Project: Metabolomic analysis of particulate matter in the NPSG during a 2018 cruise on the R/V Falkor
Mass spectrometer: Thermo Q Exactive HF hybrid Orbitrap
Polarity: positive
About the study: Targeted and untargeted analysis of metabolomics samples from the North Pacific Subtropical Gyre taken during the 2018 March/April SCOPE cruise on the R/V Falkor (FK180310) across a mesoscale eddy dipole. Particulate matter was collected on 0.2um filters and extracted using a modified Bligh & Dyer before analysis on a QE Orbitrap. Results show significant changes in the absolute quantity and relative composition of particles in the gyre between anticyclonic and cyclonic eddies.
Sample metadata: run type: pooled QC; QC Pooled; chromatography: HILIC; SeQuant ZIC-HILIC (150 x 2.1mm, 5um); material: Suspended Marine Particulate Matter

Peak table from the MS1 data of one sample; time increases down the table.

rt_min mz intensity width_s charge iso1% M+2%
9.58 104.082 1.1e5 18 - - -
9.58 184.968 1.1e5 50 - - -
9.58 254.901 8.1e4 17 - - -
9.58 238.984 7.8e4 55 - - -
9.58 315.880 5.7e4 14 - - -
9.58 172.955 4.7e4 20 - - -
9.58 185.987 4.7e4 17 - - -
9.58 381.855 4.3e4 12 - - -
9.60 168.961 3.3e5 77 - - -
9.60 250.907 1.7e5 16 - - -
9.60 347.145 6.7e4 6 - - -
9.60 266.914 5.9e4 12 - - -
9.60 387.846 5.5e4 14 - - -
9.60 162.076 4.9e4 6 - - -
9.61 293.931 3.3e5 25 1 16 50
9.61 269.106 3.0e5 16 - - -
9.61 275.956 1.7e5 17 1 23 -
9.61 301.906 1.5e5 12 - - -
9.61 383.852 1.0e5 17 - - -
9.61 277.906 6.0e4 15 - - -
9.61 401.827 4.7e4 7 - - -
9.63 292.927 1.4e5 20 - - -
9.63 279.950 1.1e5 15 - - -
9.63 263.933 1.0e5 14 - - -
9.63 385.849 9.9e4 16 - - -
9.63 303.902 9.6e4 13 - - -
9.63 299.909 7.6e4 18 - - -
9.63 305.908 6.9e4 14 - - -
9.63 234.930 6.6e4 13 - - -
9.63 278.954 6.6e4 13 - - -
9.63 157.939 5.2e4 7 - - -
9.63 132.984 4.4e4 22 - - -
9.64 252.904 2.0e5 17 - - -
9.64 236.927 9.3e4 13 - - -
9.66 198.965 1.9e5 14 - - -
9.66 200.962 1.5e5 13 - - -
9.66 294.885 1.2e5 10 - - -
9.66 101.978 4.9e4 7 - - -
9.67 99.980 1.7e5 13 - - -
9.67 216.963 1.7e5 6 - - -
9.67 218.960 1.4e5 5 - - -
9.67 292.888 8.3e4 9 - - -
9.67 197.096 7.4e4 9 - - -
9.67 296.882 7.3e4 17 - - -
9.67 236.971 7.0e4 6 - - -
9.67 234.974 6.4e4 8 - - -
9.67 117.991 6.1e4 14 - - -
9.67 177.095 4.5e4 6 - - -
9.69 142.007 3.7e5 17 - - -
9.69 185.031 3.0e5 19 - - -
9.69 232.941 1.4e5 5 - - -
9.69 261.984 1.4e5 6 - - -
9.69 145.001 1.4e5 22 - - -
9.69 202.041 1.4e5 24 - - -
9.69 217.008 1.1e5 8 - - -
9.69 256.988 1.1e5 6 - - -
9.69 286.977 9.4e4 9 - - -
9.69 244.984 8.8e4 6 - - -
9.69 273.967 8.8e4 5 - - -
9.69 234.938 8.3e4 6 - - -
9.69 275.964 7.1e4 5 - - -
9.69 161.033 6.4e4 13 - - -
9.69 157.971 6.4e4 4 - - -
9.69 219.005 5.7e4 5 - - -
9.69 173.948 5.3e4 5 - - -
9.69 194.078 4.3e4 5 - - -
9.70 190.108 3.0e5 14 - - -
9.70 90.056 2.9e5 13 - - -
9.70 199.998 2.3e5 5 - - -
9.70 216.972 1.8e5 8 - - -
9.70 184.181 8.3e4 64 - - -
9.70 198.149 4.7e4 11 - - -
9.70 137.060 4.6e4 11 - - -
9.72 200.043 3.3e5 48 - - -
9.72 242.987 1.3e5 7 - - -
9.72 212.212 9.8e4 134 - - -
9.72 250.129 9.7e4 29 - - -
9.72 210.076 8.3e4 12 - - -
9.72 148.043 7.0e4 14 - - -
9.72 256.001 7.0e4 5 - - -
9.72 195.069 5.8e4 5 - - -
9.72 229.107 5.4e4 6 - - -
9.72 257.102 5.0e4 10 - - -
9.72 234.097 4.9e4 6 - - -
9.72 149.117 4.7e4 13 - - -
9.72 364.197 4.7e4 5 - - -
9.72 140.127 4.3e4 16 - - -
9.73 241.019 3.2e5 52 - - -
9.73 165.051 3.1e5 197 - - -
9.73 201.039 2.8e5 194 - - -
9.73 218.139 1.8e5 29 - - -
9.73 396.970 1.4e5 45 - - -
9.73 230.045 1.4e5 16 - - -
9.73 233.981 1.0e5 26 - - -
9.73 352.981 9.2e4 27 - - -
9.73 394.007 7.0e4 6 - - -
9.73 152.036 6.1e4 21 - - -
9.73 96.045 5.7e4 26 - - -
9.73 144.007 5.5e4 6 - - -
9.73 95.048 5.3e4 16 - - -
9.73 227.427 5.0e4 87 - - -
9.75 111.069 2.8e5 16 - - -
9.75 158.015 1.9e5 195 - - -
9.75 206.103 1.8e5 24 - - -
9.75 156.077 1.6e5 17 - - -
9.75 258.134 8.0e4 209 - - -
9.75 206.078 6.6e4 32 - - -
9.75 352.197 6.5e4 68 - - -
9.75 129.066 5.9e4 19 - - -
9.76 140.004 2.7e5 193 - - -
9.76 124.038 2.2e5 198 - - -
9.76 83.015 2.0e5 198 - - -
9.76 439.995 7.7e4 13 - - -
9.76 436.254 5.4e4 11 - - -
9.76 190.957 5.2e4 18 - - -
9.76 272.150 4.4e4 6 - - -
9.78 84.012 2.3e5 198 - - -
9.78 95.049 8.4e4 14 - - -
9.78 498.951 6.2e4 10 - - -
9.80 180.999 9.2e4 31 - - -
9.80 60.058 8.8e4 11 - - -
9.80 139.973 8.3e4 20 - - -
9.80 179.997 6.5e4 7 - - -
9.80 138.055 5.1e4 24 - - -
9.81 231.983 3.5e5 192 - - -
9.81 167.068 2.4e5 198 - - -
9.81 437.997 1.6e5 27 1 44 -
9.81 220.118 1.6e5 23 - - -
9.81 130.047 1.4e5 16 - - -
9.81 270.012 1.2e5 173 - - -
9.81 214.108 7.3e4 23 - - -
9.81 279.002 6.7e4 10 - - -
9.81 241.107 6.6e4 209 - - -
9.81 292.139 6.0e4 68 - - -
9.81 350.017 5.4e4 8 - - -
9.81 172.133 5.0e4 5 - - -
9.81 117.103 4.8e4 6 - - -
9.83 303.119 2.2e5 16 - - -
9.83 314.002 1.8e5 194 - - -
9.83 180.102 1.0e5 340 - - -
9.83 142.002 8.1e4 88 - - -
9.83 250.111 6.9e4 21 - - -
9.83 308.991 5.5e4 16 - - -
9.83 286.165 5.4e4 19 - - -
9.83 211.044 5.2e4 10 - - -
9.83 231.123 4.8e4 5 - - -
9.83 251.985 4.8e4 8 - - -
9.84 138.028 1.5e5 199 - - -
9.84 120.066 7.0e4 30 - - -
9.86 146.093 2.7e5 12 - - -
9.86 275.071 2.1e5 13 - - -
9.86 165.064 1.5e5 68 - - -
9.86 192.069 6.9e4 11 - - -
9.86 97.040 5.8e4 32 - - -
9.86 267.977 5.4e4 9 - - -
9.86 304.212 4.8e4 10 - - -
9.87 314.998 1.9e5 194 - - -
9.87 240.998 1.6e5 194 - - -
9.87 107.086 1.5e5 510 - - -
9.87 96.081 1.1e5 280 - - -
9.87 238.988 9.4e4 83 - - -
9.87 210.051 9.0e4 21 - - -
9.87 394.244 7.0e4 68 - - -
9.87 210.197 5.8e4 18 - - -
9.87 374.218 5.8e4 159 - - -
9.87 397.972 5.3e4 17 - - -
9.87 360.238 4.9e4 12 - - -
9.87 338.218 4.4e4 7 - - -
9.87 226.144 4.3e4 7 - - -
9.89 398.968 6.7e4 11 - - -
9.89 165.114 6.4e4 25 - - -
9.89 160.013 5.6e4 20 - - -
9.89 366.212 5.4e4 14 - - -
9.89 272.149 5.2e4 15 - - -
9.89 177.091 4.9e4 9 - - -
9.90 85.065 6.4e4 71 - - -
9.90 143.070 4.8e4 6 - - -
9.90 253.180 4.5e4 12 - - -
9.93 151.148 4.7e4 6 - - -
9.93 137.060 4.6e4 20 - - -
9.93 325.202 4.5e4 15 - - -
9.93 153.102 4.4e4 15 - - -
9.95 332.083 1.4e5 15 - - -
9.95 210.072 1.4e5 14 - - -
9.95 271.008 1.2e5 193 - - -
9.95 171.076 1.0e5 17 - - -
9.95 185.026 9.6e4 129 - - -
9.95 140.067 6.7e4 198 - - -
9.95 291.069 6.2e4 19 - - -
9.95 224.037 5.9e4 13 - - -
9.95 294.155 5.9e4 10 - - -
9.95 254.999 5.4e4 18 - - -
9.95 122.072 5.0e4 19 - - -
9.95 266.160 4.9e4 5 - - -
9.95 287.149 4.9e4 8 - - -
9.95 272.186 4.7e4 6 - - -
9.96 286.113 3.1e5 19 - - -
9.96 290.160 2.1e5 459 - - -
9.96 202.108 1.3e5 26 - - -
9.96 264.144 9.4e4 79 - - -
9.96 350.181 6.4e4 72 - - -
9.96 261.134 5.8e4 8 - - -
9.96 112.084 5.1e4 45 - - -
9.96 313.165 4.7e4 46 - - -
9.96 102.055 4.7e4 5 - - -
9.98 174.113 8.4e4 72 - - -
9.99 245.139 4.9e4 20 - - -
9.99 203.092 4.5e4 6 - - -
10.01 322.186 1.5e5 200 - - -
10.01 98.069 6.1e4 54 - - -
10.01 85.029 5.6e4 21 - - -
10.02 125.045 2.5e5 198 - - -
10.02 239.139 1.8e5 208 - - -
10.02 276.144 1.4e5 205 - - -
10.02 378.213 1.3e5 201 - - -
10.02 324.202 1.2e5 195 - - -
10.02 151.087 1.1e5 214 - - -
10.02 60.058 9.3e4 23 - - -
10.02 215.092 8.7e4 351 - - -
10.02 325.202 5.6e4 28 - - -
10.02 188.092 5.5e4 21 - - -
10.04 334.186 2.7e5 209 - - -
10.04 336.202 2.5e5 199 - - -
10.04 248.149 1.8e5 205 - - -
10.04 362.218 1.7e5 199 - - -
10.04 234.134 1.6e5 202 - - -
10.04 282.119 1.5e5 11 - - -
10.04 292.176 1.5e5 199 - - -
10.04 392.228 1.4e5 199 - - -
10.04 146.081 1.3e5 196 - - -
10.04 222.058 1.3e5 195 - - -
10.04 212.128 1.2e5 283 - - -
10.04 153.055 1.2e5 349 - - -
10.04 195.102 1.1e5 413 - - -
10.04 187.097 9.4e4 200 - - -
10.04 302.196 8.8e4 329 - - -
10.04 133.101 7.7e4 94 - - -
10.04 352.233 7.7e4 64 - - -
10.04 194.085 7.6e4 39 - - -
10.04 332.170 7.2e4 28 - - -
10.04 365.106 7.0e4 10 - - -
10.04 273.133 6.4e4 69 - - -
10.04 313.144 5.9e4 8 - - -
10.04 183.138 5.7e4 33 - - -
10.04 218.103 5.3e4 58 - - -
10.04 113.071 4.7e4 21 - - -
10.05 204.123 3.1e5 23 - - -
10.05 106.087 1.4e5 200 - - -
10.05 348.202 1.3e5 204 - - -
10.05 288.181 1.3e5 342 - - -
10.05 365.093 1.1e5 14 - - -
10.05 301.165 9.2e4 72 - - -
10.05 178.123 6.7e4 201 - - -
10.05 360.238 6.4e4 14 - - -
10.05 251.985 5.2e4 21 - - -
10.05 179.143 4.9e4 25 - - -
10.05 89.042 4.9e4 5 - - -
10.05 149.133 4.3e4 10 - - -
10.07 87.056 5.4e4 24 - - -
10.07 149.060 4.8e4 44 - - -
10.08 360.150 3.5e5 12 1 15 -
10.08 278.160 2.0e5 201 - - -
10.08 377.146 1.5e5 11 - - -
10.08 153.074 1.0e5 71 - - -
10.08 143.067 9.0e4 64 - - -
10.08 320.171 7.5e4 203 - - -
10.08 337.153 5.7e4 6 - - -
10.08 145.050 4.9e4 14 - - -
10.08 140.082 4.8e4 16 - - -
10.08 113.097 4.7e4 8 - - -
10.08 285.133 4.6e4 6 - - -
10.08 335.189 4.5e4 15 - - -
10.10 377.133 2.4e5 13 - - -
10.10 181.086 1.2e5 329 - - -
10.10 350.218 1.2e5 194 - - -
10.10 230.139 1.0e5 201 - - -
10.10 332.207 1.0e5 65 - - -
10.10 244.155 9.9e4 350 - - -
10.10 371.187 9.4e4 11 - - -
10.10 151.076 8.9e4 46 - - -
10.10 228.123 8.9e4 72 - - -
10.10 95.050 7.8e4 18 - - -
10.10 172.097 6.3e4 196 - - -
10.10 246.134 6.0e4 90 - - -
10.10 172.133 5.9e4 16 - - -
10.10 225.123 5.8e4 27 - - -
10.10 228.160 5.8e4 45 - - -
10.10 160.097 5.3e4 59 - - -
10.10 391.284 5.0e4 24 - - -
10.11 216.123 1.6e5 19 - - -
10.11 148.106 9.6e4 97 - - -
10.11 357.099 6.4e4 15 - - -
10.11 133.061 6.2e4 15 - - -
10.11 408.259 5.9e4 78 - - -
10.11 177.091 5.8e4 50 - - -
10.11 239.164 5.7e4 42 - - -
10.11 259.118 4.5e4 9 - - -
10.16 246.170 1.3e5 213 - - -
10.16 214.144 6.7e4 184 - - -
10.16 245.139 5.0e4 10 - - -
10.16 410.239 4.9e4 7 - - -
10.16 315.180 4.9e4 32 - - -
10.16 382.130 4.4e4 15 - - -
10.16 327.180 4.3e4 7 - - -
10.18 348.238 5.0e4 6 - - -
10.19 175.112 5.3e4 11 - - -
10.19 396.037 5.2e4 8 - - -
10.21 116.107 1.6e5 210 - - -
10.21 302.160 8.0e4 201 - - -
10.21 311.186 7.0e4 161 - - -
10.21 161.096 7.0e4 201 - - -
10.21 224.128 6.5e4 231 - - -
10.21 147.117 6.0e4 113 - - -
10.21 154.005 5.9e4 14 - - -
10.21 95.546 5.4e4 35 - - -
10.21 390.212 5.4e4 39 - - -
10.21 225.149 5.2e4 59 - - -
10.21 254.999 5.2e4 13 - - -
10.21 158.165 5.2e4 6 - - -
10.21 224.037 5.0e4 6 - - -
10.21 191.107 4.6e4 10 - - -
10.21 294.155 4.4e4 16 - - -
10.22 306.191 1.7e5 196 - - -
10.22 197.154 6.9e4 201 - - -
10.22 165.114 6.9e4 5 - - -
10.22 360.202 5.8e4 20 - - -
10.22 227.212 5.3e4 33 - - -
10.22 297.170 5.3e4 22 - - -
10.22 378.249 4.5e4 7 - - -
10.24 86.061 1.9e5 22 - - -
10.24 131.118 1.4e5 195 - - -
10.24 87.045 1.2e5 13 - - -
10.24 98.061 7.6e4 220 - - -
10.24 152.047 5.8e4 98 - - -
10.24 153.128 5.0e4 58 - - -
10.24 266.160 4.5e4 23 - - -
10.24 210.197 4.3e4 5 - - -
10.25 158.154 9.0e4 72 - - -
10.25 96.045 6.5e4 189 - - -
10.25 366.212 6.4e4 41 - - -
10.25 184.075 5.9e4 7 - - -
10.27 341.196 6.8e4 55 - - -
10.27 285.030 6.3e4 46 - - -
10.27 313.144 5.9e4 17 - - -
10.27 226.108 4.9e4 15 - - -
10.27 151.148 4.8e4 22 - - -
10.28 408.223 7.2e4 194 - - -
10.28 209.154 5.8e4 50 - - -
10.28 105.074 5.2e4 7 - - -
10.28 160.013 5.0e4 23 - - -
10.30 397.972 4.6e4 14 - - -
10.31 406.244 6.2e4 66 - - -
10.31 232.118 5.8e4 55 - - -
10.33 299.149 6.1e4 32 - - -
10.33 140.107 4.7e4 13 - - -
10.34 106.050 1.2e5 17 - - -
10.34 60.058 1.0e5 16 - - -
10.34 418.244 5.6e4 44 - - -
10.34 169.046 4.9e4 5 - - -
10.34 173.081 4.7e4 7 - - -
10.34 190.957 4.6e4 14 - - -
10.36 152.082 4.4e4 6 - - -
10.37 360.238 5.8e4 11 - - -
10.37 398.994 4.5e4 9 - - -
10.39 118.062 1.6e5 12 - - -
10.40 391.284 5.1e4 32 - - -
10.40 88.040 5.1e4 31 - - -
10.40 273.170 4.3e4 12 - - -
10.42 166.071 2.7e5 199 - - -
10.42 182.045 8.8e4 32 - - -
10.42 221.089 7.7e4 13 - - -
10.42 95.050 7.4e4 15 - - -
10.42 166.083 5.6e4 49 - - -
10.42 210.197 5.1e4 5 - - -
10.42 438.998 4.9e4 13 - - -
10.43 238.053 1.3e5 13 - - -
10.43 244.191 4.9e4 17 - - -
10.45 76.040 3.3e5 14 - - -
10.45 180.062 3.0e5 14 - - -
10.45 182.060 4.6e4 10 - - -
10.46 130.967 5.6e4 26 - - -
10.48 163.033 3.1e5 170 - - -
10.48 120.973 2.5e5 4 - - -
10.48 105.044 6.4e4 21 - - -
10.48 138.055 4.9e4 22 - - -
10.48 239.964 4.6e4 6 - - -
10.51 154.123 6.7e4 68 - - -
10.51 251.985 5.4e4 21 - - -
10.51 137.060 4.7e4 50 - - -
10.52 88.113 1.1e5 562 - - -
10.52 390.249 5.8e4 47 - - -
10.52 151.148 5.1e4 14 - - -
10.52 346.186 5.0e4 11 - - -
10.52 259.009 4.9e4 25 - - -
10.52 308.207 4.3e4 9 - - -
10.54 360.202 5.5e4 5 - - -
10.54 143.070 5.1e4 7 - - -
10.54 172.133 5.0e4 35 - - -
10.54 357.099 4.8e4 9 - - -
10.57 299.149 5.2e4 53 - - -
